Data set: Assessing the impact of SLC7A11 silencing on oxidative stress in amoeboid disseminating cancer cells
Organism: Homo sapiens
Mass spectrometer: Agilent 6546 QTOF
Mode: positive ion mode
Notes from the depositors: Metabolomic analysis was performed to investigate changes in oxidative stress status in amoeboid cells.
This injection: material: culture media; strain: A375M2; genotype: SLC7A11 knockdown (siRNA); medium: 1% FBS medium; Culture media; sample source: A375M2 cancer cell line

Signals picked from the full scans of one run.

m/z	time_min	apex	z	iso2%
204.038	7.39	6.7e4	-	-
263.098	7.42	2.8e6	1	2
285.079	7.42	7.1e4	1	-
230.046	7.46	1.5e6	1	5
247.073	7.46	8.9e5	1	5
158.026	7.46	6.4e5	1	5
113.005	7.46	2.9e5	1	5
202.052	7.46	2.4e5	1	7
269.054	7.46	1.5e5	-	-
128.069	7.46	1.3e5	1	-
460.982	7.46	6.1e4	1	10
273.106	7.46	5.4e4	1	-
295.088	7.47	1.2e5	1	-
313.080	7.47	7.4e4	1	6
729.301	7.47	7.2e4	1	9
376.145	7.49	1.1e6	1	3
354.163	7.49	4.7e5	1	3
322.135	7.49	3.1e5	1	3
804.233	7.52	1.1e5	1	16
209.127	7.52	9.3e4	-	-
214.916	7.52	8.3e4	-	-
196.906	7.52	6.3e4	-	-
265.127	7.52	6.2e4	1	7
277.077	7.52	5.6e4	1	-
160.074	7.54	6.0e5	1	1
328.098	7.54	1.7e5	1	4
257.055	7.54	7.6e4	-	-
487.240	7.56	1.1e6	1	4
130.064	7.56	1.0e5	1	-
300.153	7.57	7.5e4	1	-
782.155	7.57	6.6e4	-	-
201.068	7.59	1.4e6	1	5
212.036	7.59	3.4e5	1	2
329.079	7.59	1.4e5	1	7
186.057	7.59	6.2e4	1	7
307.098	7.61	2.1e6	1	5
290.071	7.61	6.6e5	1	5
278.569	7.61	1.4e5	2	-
372.608	7.61	1.3e5	2	-
613.188	7.61	6.2e4	1	-
666.173	7.62	7.7e4	1	13
744.210	7.64	4.3e6	1	13
743.207	7.64	2.3e5	-	-
615.167	7.64	1.5e5	1	-
1487.410	7.66	1.4e5	1	36
248.061	7.67	6.0e4	-	-
726.198	7.69	2.6e5	1	16
130.049	7.69	2.1e5	1	-
490.120	7.69	1.8e5	1	13
255.095	7.69	1.5e5	1	3
361.078	7.69	1.4e5	1	-
427.089	7.69	7.8e4	-	-
180.035	7.69	7.2e4	-	-
436.139	7.69	7.2e4	1	9
311.092	7.69	6.5e4	1	-
182.051	7.69	6.1e4	-	-
397.206	7.71	6.1e6	1	3
209.127	7.71	1.7e6	1	1
209.090	7.71	2.3e5	-	-
255.132	7.71	1.1e5	1	-
351.200	7.71	6.4e4	1	-
766.190	7.72	2.1e5	1	17
200.090	7.72	7.8e4	-	-
391.581	7.72	6.8e4	2	-
419.187	7.74	4.5e5	1	4
328.098	7.76	2.0e5	-	-
195.111	7.77	3.7e6	1	1
241.116	7.77	5.1e5	1	2
555.142	7.77	4.6e5	1	11
263.098	7.79	1.1e6	1	2
264.143	7.79	2.8e5	1	2
214.916	7.79	8.7e4	-	-
577.124	7.79	7.2e4	1	-
196.906	7.79	7.2e4	-	-
142.085	7.79	6.4e4	1	-
329.079	7.86	2.6e6	1	5
307.097	7.86	1.4e6	1	5
201.067	7.86	8.6e5	1	5
290.071	7.86	4.9e5	1	6
158.026	7.86	2.9e5	1	6
212.036	7.86	2.2e5	1	5
113.004	7.86	1.1e5	1	7
351.061	7.86	9.5e4	1	5
345.051	7.86	8.2e4	1	14
635.168	7.86	7.3e4	1	19
328.078	7.86	6.3e4	-	-
613.187	7.86	5.8e4	1	11
186.057	7.86	5.6e4	1	8
128.069	7.86	5.3e4	1	-
383.189	7.89	5.7e4	1	-
120.104	7.91	5.2e5	-	-
468.165	7.91	3.3e5	1	7
339.123	7.91	5.9e4	1	-
490.146	7.92	2.1e5	1	7
555.142	7.92	1.9e5	1	12
577.123	7.92	7.1e4	1	14
120.080	7.94	1.1e7	1	-
103.053	7.94	4.3e6	1	-
107.048	7.94	6.9e5	1	-
105.044	7.94	6.8e5	1	-
166.085	7.94	3.1e5	1	2
119.072	7.94	1.7e5	-	-
105.069	7.94	1.4e5	1	-
102.045	7.94	1.4e5	-	-
118.064	7.94	1.3e5	-	-
369.109	7.94	8.9e4	1	-
121.064	7.94	7.2e4	-	-
149.058	7.94	5.6e4	1	-
131.048	7.96	1.8e5	1	-
188.066	7.96	8.3e4	1	-
379.994	7.96	6.7e4	1	-
398.109	7.96	6.3e4	1	8
242.098	7.99	3.0e6	1	2
220.116	7.99	8.4e5	1	2
202.105	7.99	1.7e5	1	-
461.206	7.99	1.4e5	1	6
184.095	7.99	1.2e5	1	-
258.063	7.99	7.1e4	1	5
376.127	7.99	6.6e4	1	8
477.171	7.99	5.6e4	1	-
264.079	7.99	5.5e4	1	-
496.164	8.02	1.3e6	1	6
518.145	8.02	3.3e5	1	6
367.122	8.02	1.0e5	1	-
495.162	8.02	5.9e4	-	-
534.111	8.02	5.4e4	1	10
211.143	8.04	1.6e7	1	1
169.132	8.04	9.1e5	1	1
124.074	8.04	9.0e5	1	-
138.090	8.04	6.6e5	1	-
155.080	8.04	4.8e5	1	-
183.148	8.04	4.8e5	1	-
112.111	8.04	4.5e5	1	-
126.054	8.04	3.4e5	1	-
209.127	8.04	3.3e5	1	29
140.106	8.04	8.5e4	1	-
143.080	8.04	8.1e4	-	-
113.070	8.04	7.0e4	-	-
468.128	8.04	6.2e4	1	-
458.120	8.07	2.9e5	1	-
450.154	8.07	1.4e5	1	7
383.189	8.07	1.1e5	1	-
893.250	8.07	7.0e4	1	19
354.163	8.07	6.3e4	1	-
436.139	8.09	7.3e6	1	6
435.138	8.09	1.7e5	-	-
873.271	8.09	1.2e5	-	-
267.077	8.09	7.7e4	1	-
295.126	8.09	7.3e4	1	-
128.069	8.09	5.7e4	-	-
201.067	8.16	7.9e5	1	5
158.025	8.16	2.7e5	-	-
598.190	8.16	5.8e4	1	10
1306.401	8.32	8.4e4	1	-
307.097	8.34	1.8e6	1	5
358.104	8.34	8.9e5	1	5
871.271	8.34	7.6e5	1	-
290.071	8.34	3.7e5	1	6
373.107	8.34	1.5e5	1	7
212.035	8.34	1.4e5	1	5
330.109	8.34	8.9e4	1	6
113.004	8.34	5.9e4	1	6
418.129	8.37	1.3e7	1	6
340.093	8.37	5.6e5	1	6
417.127	8.37	3.5e5	-	-
458.120	8.37	2.6e5	1	7
312.098	8.37	1.7e5	1	7
153.064	8.37	1.0e5	1	-
107.059	8.37	9.5e4	1	-
419.238	8.37	7.1e4	1	-
181.059	8.39	2.0e5	1	2
474.086	8.39	6.2e4	1	11
440.110	8.41	1.4e5	1	7
565.180	8.41	1.2e5	1	9
297.139	8.44	6.5e4	1	-
295.091	8.49	8.9e5	1	2
464.125	8.49	1.6e5	1	5
211.142	8.49	1.5e5	1	2
442.143	8.49	1.3e5	1	5
176.055	8.49	9.2e4	-	-
209.126	8.49	6.7e4	1	-
120.043	8.49	5.7e4	1	-
120.080	8.49	5.4e4	1	-
232.152	8.54	1.3e5	1	-
214.916	8.56	1.1e5	-	-
196.906	8.56	8.7e4	-	-
118.919	8.56	5.9e4	-	-
277.077	8.59	1.7e5	1	3
869.255	8.62	7.7e5	1	15
295.126	8.62	4.6e5	1	3
891.236	8.62	2.5e5	1	17
152.069	8.62	2.3e5	1	-
435.132	8.62	1.8e5	2	-
255.095	8.62	1.4e5	1	-
209.090	8.62	1.4e5	1	-
615.167	8.62	1.4e5	1	15
454.104	8.62	1.2e5	2	-
341.092	8.62	1.2e5	2	-
134.059	8.62	8.6e4	1	-
907.201	8.67	7.2e4	1	20
242.031	8.71	5.3e5	1	2
226.054	8.71	1.5e5	1	17
393.970	8.71	7.3e4	1	-
196.026	8.72	2.5e5	1	1
371.989	8.72	2.4e5	1	3
124.990	8.72	2.1e5	1	1
112.038	8.72	8.1e4	-	-
180.062	8.74	3.4e6	1	1
177.053	8.74	1.1e5	2	-
305.154	8.74	7.7e4	1	-
408.167	8.76	5.6e5	1	-
384.137	8.77	5.5e4	1	18
126.054	8.79	2.0e6	1	1
113.022	8.79	1.1e6	1	1
158.080	8.79	2.0e5	-	-
400.114	8.79	1.4e5	1	4
409.182	8.79	8.2e4	1	5
227.077	8.79	7.3e4	1	-
188.069	8.81	4.4e6	1	1
146.059	8.81	1.5e6	1	1
118.064	8.81	1.0e6	1	-
144.079	8.81	1.0e6	1	-
205.095	8.81	7.4e5	1	1
132.079	8.81	6.0e5	1	1
143.072	8.81	5.9e5	-	-
159.090	8.81	5.2e5	1	1
115.053	8.81	3.7e5	1	-
117.056	8.81	3.6e5	-	-
170.058	8.81	3.4e5	1	1
142.064	8.81	3.1e5	-	-
130.064	8.81	2.4e5	1	2
117.068	8.81	9.2e4	-	-
160.074	8.81	6.6e4	1	-
116.048	8.81	5.6e4	-	-
406.169	8.86	4.4e5	1	-
360.163	8.86	5.8e4	1	5
457.041	8.94	1.3e5	1	5
281.078	8.94	1.0e5	1	-
197.127	8.96	1.4e7	1	1
287.095	8.96	7.1e5	1	2
243.132	8.96	5.4e5	1	2
265.113	8.96	2.3e5	1	2
523.203	8.96	1.9e5	1	6
169.132	8.96	1.3e5	1	-
551.201	8.96	1.3e5	1	5
155.116	8.96	1.3e5	1	-
143.080	8.96	1.0e5	-	-
215.137	8.96	8.6e4	1	-
793.321	8.96	6.9e4	1	21
507.225	8.96	6.2e4	1	19
144.100	8.96	5.5e4	1	-
809.291	8.96	5.4e4	1	12
349.180	9.04	9.6e4	1	7
214.916	9.06	1.2e5	-	-
212.087	9.07	3.7e5	1	2
118.919	9.09	7.3e4	-	-
196.906	9.11	9.6e4	-	-
249.155	9.12	1.0e5	1	-
136.049	9.14	6.0e4	1	-
261.121	9.24	2.8e6	1	2
126.054	9.24	2.0e6	1	1
307.126	9.24	1.9e6	1	3
135.067	9.24	9.4e5	1	1
329.108	9.24	3.9e5	1	3
165.053	9.24	2.6e5	1	2
123.043	9.24	1.9e5	1	-
107.048	9.24	1.8e5	-	-
488.130	9.24	1.7e5	1	5
144.064	9.24	1.2e5	1	20
134.059	9.24	9.4e4	-	-
119.048	9.24	9.1e4	1	-
521.035	9.24	6.0e4	1	5
472.152	9.24	5.9e4	1	18
147.043	9.24	5.7e4	1	-
311.155	9.26	9.8e4	1	-
416.113	9.27	2.1e5	1	-
166.046	9.29	4.1e5	1	-
325.068	9.31	6.4e5	1	2
221.111	9.31	1.5e5	1	17
309.090	9.31	1.5e5	1	20
182.011	9.31	1.0e5	1	-
237.089	9.31	1.0e5	1	-
393.206	9.31	9.4e4	1	4
357.973	9.31	9.0e4	1	3
138.021	9.32	2.8e5	1	-
188.028	9.32	2.7e5	1	1
643.191	9.36	1.0e5	1	-
621.210	9.41	3.6e5	1	8
377.142	9.41	2.1e5	1	4
399.124	9.41	1.1e5	1	4
180.061	9.41	9.3e4	1	-
196.906	9.41	6.5e4	-	-
246.168	9.42	1.8e5	1	-
432.144	9.44	7.1e4	1	9
311.155	9.44	5.8e4	1	-
501.174	9.44	5.4e4	1	-
329.108	9.46	2.0e6	1	3
775.094	9.46	5.4e4	1	12
261.121	9.47	2.8e6	1	2
135.067	9.47	8.5e5	1	1
307.126	9.47	6.8e5	1	3
165.053	9.47	1.6e5	-	-
107.048	9.47	1.5e5	-	-
123.043	9.47	1.1e5	1	-
134.059	9.47	8.4e4	-	-
119.048	9.47	5.6e4	1	11
197.127	9.52	5.9e6	1	1
265.113	9.52	2.3e5	1	3
243.132	9.52	1.2e5	1	-
181.095	9.57	1.2e6	1	1
229.098	9.57	5.4e5	1	5
275.103	9.57	1.3e5	1	5
133.030	9.57	7.4e4	1	6
201.067	9.62	4.0e5	1	6
158.025	9.62	1.6e5	1	5
455.155	9.62	1.4e5	1	8
562.314	9.62	1.1e5	1	-
209.090	9.62	8.2e4	1	-
1681.540	9.62	7.9e4	1	49
561.186	9.64	1.3e7	1	9
1121.364	9.64	1.3e6	1	23
483.150	9.64	7.3e5	1	7
307.097	9.64	7.2e5	1	5
560.184	9.64	3.9e5	-	-
562.221	9.64	2.4e5	-	-
290.070	9.64	1.5e5	1	6
255.095	9.64	8.8e4	1	-
1120.361	9.64	7.1e4	-	-
212.035	9.64	6.9e4	1	7
419.112	9.64	5.5e4	1	-
1143.345	9.66	5.8e5	1	27
373.107	9.66	2.2e5	1	6
267.077	9.66	1.3e5	1	7
1159.310	9.67	7.2e4	1	27
583.168	9.69	5.6e6	1	7
599.137	9.69	2.6e5	1	15
582.165	9.69	1.4e5	-	-
584.217	9.69	6.1e4	1	-
413.246	9.71	9.6e4	1	-
594.361	9.71	5.9e4	2	-
432.143	9.72	2.8e5	1	7
251.100	9.72	1.6e5	1	-
246.167	9.72	1.0e5	1	-
303.074	9.72	9.2e4	1	-
523.142	9.72	8.6e4	1	7
297.085	9.72	8.5e4	1	-
724.218	9.72	7.6e4	1	16
481.257	9.72	6.3e4	1	-
100.020	9.72	5.3e4	-	-
543.174	9.74	1.9e5	1	9
326.114	9.74	8.1e4	1	-
299.064	9.76	6.6e4	-	-
436.138	9.77	6.7e4	-	-
501.160	9.79	1.9e5	1	8
664.193	9.84	2.0e5	1	15
385.241	9.84	1.3e5	1	-
196.905	9.86	7.3e4	-	-
118.919	9.86	5.5e4	-	-
525.283	9.89	5.9e4	1	-
561.186	9.92	4.4e6	1	8
583.167	9.92	5.5e5	-	-
432.144	9.92	3.2e5	1	7
483.150	9.92	1.2e5	1	-
560.184	9.92	1.1e5	-	-
326.114	9.92	1.1e5	1	6
251.100	9.92	1.0e5	1	-
1121.363	9.92	6.4e4	1	26
775.094	9.92	5.5e4	1	-
385.241	9.97	1.1e5	1	-
481.207	9.99	2.7e5	1	8
275.103	10.01	2.4e5	1	6
489.012	10.01	5.4e4	1	-
181.095	10.02	2.9e6	1	1
229.098	10.02	1.5e6	1	5
297.085	10.02	1.0e6	1	6
319.067	10.02	2.1e5	1	15
133.030	10.02	1.2e5	-	-
160.041	10.04	8.0e4	-	-
335.103	10.04	7.0e4	-	-
490.119	10.04	6.1e4	1	18
569.309	10.04	5.3e4	1	8
475.321	10.06	7.3e4	1	5
824.215	10.07	2.8e5	1	21
846.195	10.07	8.3e4	1	23
101.070	10.09	2.2e5	1	-
115.085	10.09	1.7e5	1	-
229.152	10.09	1.3e5	1	-
112.111	10.09	9.2e4	-	-
183.147	10.09	8.7e4	1	-
211.142	10.11	1.6e7	1	1
143.080	10.11	1.6e6	1	1
301.111	10.11	8.2e5	1	2
279.129	10.11	2.7e5	-	-
551.233	10.11	2.5e5	1	6
471.056	10.11	1.1e5	1	4
579.232	10.11	1.1e5	1	7
318.139	10.11	9.5e4	1	-
835.367	10.11	9.0e4	1	18
829.354	10.11	7.7e4	1	13
807.373	10.11	7.7e4	1	12
